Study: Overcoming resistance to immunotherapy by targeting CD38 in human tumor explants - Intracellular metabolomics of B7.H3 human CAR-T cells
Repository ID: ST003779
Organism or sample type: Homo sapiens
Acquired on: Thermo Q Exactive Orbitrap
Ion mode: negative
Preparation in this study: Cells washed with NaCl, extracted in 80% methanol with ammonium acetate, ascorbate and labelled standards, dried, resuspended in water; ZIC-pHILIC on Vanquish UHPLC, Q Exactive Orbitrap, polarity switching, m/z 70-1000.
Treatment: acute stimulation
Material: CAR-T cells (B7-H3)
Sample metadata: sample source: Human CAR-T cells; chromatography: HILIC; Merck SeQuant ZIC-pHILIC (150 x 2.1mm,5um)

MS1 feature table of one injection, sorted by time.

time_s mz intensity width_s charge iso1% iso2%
122 417.073 1.0e6 8 1 18 -
122 395.066 2.8e5 8 - - -
122 332.125 1.8e5 9 - - -
122 114.038 1.8e5 8 - - -
122 433.046 1.8e5 7 - - -
123 507.056 1.3e6 13 1 27 -
123 243.088 1.2e6 12 1 12 -
123 403.020 3.1e5 9 - - -
123 192.056 2.3e5 8 - - -
124 341.281 4.4e5 12 - - -
124 305.096 1.7e5 7 - - -
125 148.051 1.4e6 5 - - -
125 136.051 1.3e6 5 - - -
125 175.062 9.8e5 5 - - -
125 147.067 7.2e5 5 - - -
125 189.078 7.1e5 5 - - -
125 202.073 6.2e5 5 - - -
125 177.078 6.1e5 5 - - -
125 216.089 5.7e5 6 - - -
125 108.020 5.5e5 5 - - -
125 161.047 4.9e5 5 - - -
125 149.046 4.9e5 5 - - -
125 200.094 4.8e5 5 - - -
125 214.073 4.4e5 5 - - -
125 184.062 4.4e5 6 - - -
125 179.057 4.2e5 9 - - -
125 125.035 3.6e5 5 - - -
125 166.062 3.5e5 12 - - -
125 191.094 3.5e5 6 - - -
125 228.089 3.5e5 5 - - -
125 152.046 3.4e5 6 - - -
125 160.063 3.1e5 6 - - -
125 138.067 3.1e5 6 - - -
125 177.067 2.8e5 9 - - -
125 113.035 2.3e5 6 - - -
125 141.092 2.2e5 12 - - -
125 229.134 2.0e5 8 - - -
125 185.118 1.9e5 15 - - -
125 240.088 1.8e5 9 - - -
125 176.057 1.5e5 10 - - -
